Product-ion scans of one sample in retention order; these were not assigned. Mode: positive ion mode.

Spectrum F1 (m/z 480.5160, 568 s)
Product m/z,abundance
85.100,36
89.058,69
97.098,39
98.980,109
149.134,34
228.116,32
228.237,38
268.179,40
284.298,44
308.366,34
314.149,40
459.459,32
478.442,54
480.518,999

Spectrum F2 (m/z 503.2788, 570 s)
Product m/z,abundance
120.086,90
233.097,58
268.300,44
298.210,51
405.063,56
415.226,44
457.274,151
460.798,54
500.351,44
500.508,51
501.332,146
501.381,183
501.428,54
503.284,999

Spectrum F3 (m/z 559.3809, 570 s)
Product m/z,abundance
124.082,76
137.131,95
163.138,79
165.128,84
171.143,93
191.144,76
264.268,114
282.276,93
285.298,79
333.287,87
463.377,84
544.509,84
557.362,152
559.380,999

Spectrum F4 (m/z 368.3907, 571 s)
Product m/z,abundance
102.092,451
149.131,280
210.145,292
324.335,292
349.327,999
353.210,268
366.374,329

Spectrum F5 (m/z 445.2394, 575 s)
Product m/z,abundance
117.085,52
162.023,45
177.104,56
183.210,42
191.109,70
201.025,47
347.247,52
371.229,47
399.184,70
399.242,82
440.338,45
442.397,52
443.327,373
445.241,999

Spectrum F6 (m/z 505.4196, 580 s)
Product m/z,abundance
155.073,76
167.035,68
168.070,50
220.139,55
283.267,66
399.244,105
457.275,134
490.530,105
502.345,52
502.458,76
503.210,52
503.279,959
503.394,52
505.421,999

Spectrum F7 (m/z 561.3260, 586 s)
Product m/z,abundance
145.109,46
227.198,46
284.292,46
327.340,51
363.285,41
411.266,35
419.244,39
515.315,46
516.326,108
518.987,36
531.993,40
559.379,769
559.508,71
561.329,999

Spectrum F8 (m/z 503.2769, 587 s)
Product m/z,abundance
133.084,38
135.079,36
162.091,51
171.111,60
185.148,51
280.282,38
304.047,36
409.393,45
444.333,36
457.278,118
487.332,36
500.507,31
501.372,64
503.283,999

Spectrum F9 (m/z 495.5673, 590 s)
Product m/z,abundance
175.131,96
187.035,93
203.127,192
217.125,117
417.172,120
457.004,86
457.341,185
477.835,117
492.554,113
493.163,86
493.232,120
493.545,165
493.685,106
495.567,999

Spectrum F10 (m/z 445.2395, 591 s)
Product m/z,abundance
174.103,43
175.143,52
220.166,99
293.133,58
314.289,45
322.032,67
399.248,65
404.954,43
443.250,43
443.302,121
443.341,450
445.241,999

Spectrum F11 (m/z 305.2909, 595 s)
Product m/z,abundance
80.047,999
121.130,217
302.287,199
303.315,99
303.678,99

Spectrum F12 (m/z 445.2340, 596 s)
Product m/z,abundance
181.077,68
183.061,59
194.125,56
236.056,76
283.146,117
307.292,56
341.356,51
399.236,83
427.373,66
429.399,81
439.808,98
443.251,68
443.320,176
445.238,999

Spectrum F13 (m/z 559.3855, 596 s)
Product m/z,abundance
95.084,72
137.131,92
227.039,74
270.328,74
279.219,77
431.312,80
444.186,80
499.380,109
513.823,74
515.312,86
541.553,86
555.810,106
557.406,152
559.381,999

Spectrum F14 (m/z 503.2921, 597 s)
Product m/z,abundance
168.077,50
327.180,58
337.120,56
400.359,35
423.144,39
457.271,84
458.285,41
483.269,43
500.366,60
500.403,76
501.363,67
503.287,999

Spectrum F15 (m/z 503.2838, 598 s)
Product m/z,abundance
109.097,51
193.041,42
216.221,55
265.241,123
317.097,55
336.987,62
341.197,60
399.252,57
457.274,108
458.282,85
500.371,57
501.348,64
501.379,91
503.283,999

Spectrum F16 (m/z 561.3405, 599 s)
Product m/z,abundance
87.040,82
98.982,66
133.090,105
225.059,82
282.278,92
308.290,71
461.322,84
515.326,126
519.260,90
521.274,121
543.479,79
558.448,82
559.374,999
559.524,100

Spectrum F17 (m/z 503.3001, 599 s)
Product m/z,abundance
163.146,415
168.072,286
387.205,221
444.982,389
458.969,208
462.996,376
475.288,273
482.934,324
500.419,260
501.341,999

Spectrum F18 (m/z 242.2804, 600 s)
Product m/z,abundance
80.946,15
85.102,114
242.283,999

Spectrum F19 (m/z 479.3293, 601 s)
Product m/z,abundance
86.100,543
89.058,386
98.986,999
124.938,543
203.098,333
267.183,456
283.265,368
360.201,403
419.301,421
435.343,841
439.319,333
465.393,368
476.309,403
477.300,701

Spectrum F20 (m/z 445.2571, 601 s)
Product m/z,abundance
98.068,390
157.102,219
172.094,195
196.003,268
217.121,268
278.071,268
364.972,244
378.979,219
381.316,317
408.326,280
442.321,231
443.219,402
443.332,999

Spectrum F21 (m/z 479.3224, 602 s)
Product m/z,abundance
98.983,195
124.935,81
279.155,75
285.288,50
335.191,53
357.236,47
384.965,53
421.216,53
433.376,47
435.376,61
477.297,67
477.575,58
479.320,999

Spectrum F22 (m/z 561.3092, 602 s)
Product m/z,abundance
88.037,53
204.124,66
223.141,68
261.259,59
282.276,105
300.163,57
307.272,61
357.180,61
416.240,61
458.269,55
515.309,163
558.113,86
559.377,999
559.508,454

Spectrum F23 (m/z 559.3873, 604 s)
Product m/z,abundance
87.043,440
115.112,406
117.083,389
134.086,423
140.042,440
206.113,660
458.999,627
515.313,999
516.318,593
519.264,542
521.272,440
540.469,457
542.101,508
557.372,965

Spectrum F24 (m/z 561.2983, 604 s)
Product m/z,abundance
124.085,182
218.172,72
281.304,70
282.287,70
313.293,59
350.318,62
516.343,78
516.521,72
519.206,67
519.282,64
555.819,72
559.289,78
559.385,999
559.515,305

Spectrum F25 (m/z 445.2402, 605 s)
Product m/z,abundance
107.969,44
161.014,81
173.131,44
287.178,46
291.222,50
375.209,38
379.187,46
399.234,115
425.780,60
442.317,115
442.369,63
443.279,119
443.329,353
445.240,999

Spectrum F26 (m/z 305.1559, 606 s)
Product m/z,abundance
80.048,98
113.058,64
162.824,111
184.119,78
303.137,61
305.156,999

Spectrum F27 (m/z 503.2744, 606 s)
Product m/z,abundance
135.077,60
186.091,51
225.114,68
245.104,53
280.260,55
287.146,45
399.235,170
457.278,142
459.341,60
499.589,45
501.349,153
501.439,74
501.534,45
503.281,999

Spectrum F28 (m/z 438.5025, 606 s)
Product m/z,abundance
90.974,39
98.982,536
106.947,78
120.077,53
123.115,68
181.091,102
261.179,80
306.306,70
383.258,46
436.386,53
438.501,999

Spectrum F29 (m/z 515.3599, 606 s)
Product m/z,abundance
88.044,736
123.114,894
185.003,631
205.012,763
220.169,578
268.089,605
358.340,500
370.228,552
411.267,473
412.017,710
469.343,657
497.380,999
512.323,552
513.379,500

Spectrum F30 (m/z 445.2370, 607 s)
Product m/z,abundance
162.066,36
165.090,52
166.074,54
202.094,43
309.204,40
375.204,38
385.239,59
399.237,123
400.244,55
409.340,48
443.243,36
443.269,38
443.342,112
445.240,999

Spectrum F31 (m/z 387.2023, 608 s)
Product m/z,abundance
126.100,156
130.925,151
174.108,123
220.017,145
261.124,128
283.166,206
341.195,513
342.196,95
366.971,195
384.280,95
385.260,999

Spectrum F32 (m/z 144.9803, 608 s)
Product m/z,abundance
121.965,999
131.960,596
144.980,425

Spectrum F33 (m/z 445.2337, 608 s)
Product m/z,abundance
142.938,225
220.980,233
341.194,175
399.234,616
427.353,200
431.733,158
443.221,225
443.332,999

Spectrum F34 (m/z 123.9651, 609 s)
Product m/z,abundance
121.963,32
123.961,999

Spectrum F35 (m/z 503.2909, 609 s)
Product m/z,abundance
184.069,464
313.188,366
330.115,520
357.181,338
375.198,309
399.232,295
438.214,295
445.201,366
457.284,506
458.284,309
467.038,324
501.292,591
501.324,647
501.367,999

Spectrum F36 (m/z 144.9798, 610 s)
Product m/z,abundance
121.965,999
131.960,536
144.981,356

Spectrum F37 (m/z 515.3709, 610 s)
Product m/z,abundance
133.021,999
177.110,463
266.269,574
280.868,389
291.221,407
331.841,426
376.924,629
411.280,296
473.305,426
512.369,740
513.310,351
513.512,351
513.591,333

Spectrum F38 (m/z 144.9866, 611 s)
Product m/z,abundance
121.964,999
131.960,537

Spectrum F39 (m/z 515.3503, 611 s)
Product m/z,abundance
96.922,39
115.073,67
139.112,59
210.112,65
217.171,43
233.188,43
239.067,76
248.245,37
338.136,47
372.243,39
470.318,43
512.511,43
513.389,116
515.353,999

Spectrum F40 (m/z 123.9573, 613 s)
Product m/z,abundance
82.939,827
90.945,999
107.058,896

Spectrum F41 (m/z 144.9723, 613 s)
Product m/z,abundance
121.965,999
131.960,486

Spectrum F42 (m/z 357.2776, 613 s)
Product m/z,abundance
95.088,78
119.080,78
131.088,62
161.134,74
163.147,64
191.056,76
205.160,74
215.140,72
215.176,87
229.164,64
229.195,62
235.179,62
355.277,111
357.275,999

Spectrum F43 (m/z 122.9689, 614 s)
Product m/z,abundance
121.965,999
122.084,25
122.096,38
122.971,62
123.093,38

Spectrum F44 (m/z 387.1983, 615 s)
Product m/z,abundance
250.187,32
283.150,33
306.984,30
326.994,50
341.184,45
343.193,50
384.458,32
385.099,69
385.296,158
387.197,999

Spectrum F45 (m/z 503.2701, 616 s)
Product m/z,abundance
153.102,437
173.130,479
199.135,562
221.101,520
261.137,395
306.300,687
373.261,395
415.228,520
478.826,541
484.371,437
500.365,624
500.506,458
501.336,958
501.371,999

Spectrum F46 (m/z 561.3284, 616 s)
Product m/z,abundance
97.101,51
264.233,57
327.189,55
457.281,57
514.336,66
515.312,86
519.348,59
540.263,60
558.460,59
559.342,176
559.386,892
559.459,78
559.512,103
561.324,999

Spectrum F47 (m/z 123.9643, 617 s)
Product m/z,abundance
122.970,51
123.091,33
123.963,808
124.086,999

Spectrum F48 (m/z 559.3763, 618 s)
Product m/z,abundance
87.044,95
124.086,65
263.233,61
265.265,57
301.219,72
399.215,49
513.393,55
515.330,86
516.330,88
539.330,53
541.443,61
556.523,48
557.473,53
559.383,999

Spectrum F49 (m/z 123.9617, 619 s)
Product m/z,abundance
122.963,41
123.962,999
124.044,52
124.085,588

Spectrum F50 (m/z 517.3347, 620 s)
Product m/z,abundance
165.086,43
311.139,53
380.290,60
404.827,72
427.261,53
469.306,89
473.276,41
479.328,57
490.358,38
498.993,48
514.416,38
515.222,43
515.355,999

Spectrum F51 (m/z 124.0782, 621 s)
Product m/z,abundance
82.931,714
105.952,999
110.943,714
120.937,857

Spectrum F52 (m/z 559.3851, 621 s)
Product m/z,abundance
87.041,78
179.130,35
203.126,38
205.192,41
247.911,58
261.172,52
263.233,30
371.225,48
457.266,33
469.301,33
515.319,51
516.320,64
556.361,64
559.383,999

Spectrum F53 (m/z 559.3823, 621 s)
Product m/z,abundance
133.099,56
215.165,44
226.114,53
305.133,39
311.290,53
412.284,46
457.272,143
513.363,41
515.322,215
516.321,77
541.672,102
557.405,58
557.427,56
559.383,999

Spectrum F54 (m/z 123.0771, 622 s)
Product m/z,abundance
121.965,999
122.095,134
123.082,55
123.105,87

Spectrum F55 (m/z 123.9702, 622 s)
Product m/z,abundance
82.932,999

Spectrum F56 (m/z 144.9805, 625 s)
Product m/z,abundance
121.965,999
131.960,550
144.980,453

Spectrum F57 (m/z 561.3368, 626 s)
Product m/z,abundance
145.085,77
166.098,63
275.097,59
282.281,81
451.399,52
457.293,98
515.316,149
515.439,50
519.783,59
521.276,66
545.492,50
559.383,999
559.443,77
559.507,304

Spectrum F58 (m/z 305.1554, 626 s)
Product m/z,abundance
80.049,233
221.027,79
289.119,123
303.152,101
305.155,999

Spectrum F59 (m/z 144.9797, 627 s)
Product m/z,abundance
121.965,999
131.960,561
144.980,317

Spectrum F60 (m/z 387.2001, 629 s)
Product m/z,abundance
115.965,56
219.057,50
234.016,38
283.147,49
283.267,31
320.953,34
341.012,54
341.194,262
342.207,32
385.262,338
385.311,61
387.200,999

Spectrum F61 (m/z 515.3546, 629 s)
Product m/z,abundance
84.043,64
165.087,79
177.150,74
229.217,59
267.178,59
281.992,45
283.268,67
327.808,54
394.995,49
411.273,47
429.254,49
430.960,52
501.284,84
515.360,999

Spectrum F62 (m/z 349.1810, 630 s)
Product m/z,abundance
95.088,75
195.116,57
227.036,48
346.965,51
349.181,999

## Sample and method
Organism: Homo sapiens
MS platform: maXis impact HD
Study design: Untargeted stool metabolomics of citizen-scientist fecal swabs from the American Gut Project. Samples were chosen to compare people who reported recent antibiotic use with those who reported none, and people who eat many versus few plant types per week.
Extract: 90% ethanol-water
Material: stool (fecal swab)
Method: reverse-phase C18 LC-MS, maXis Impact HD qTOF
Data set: American Gut Phase 1 - Metabolomics
Keywords: human, stool, fecal, metabolome
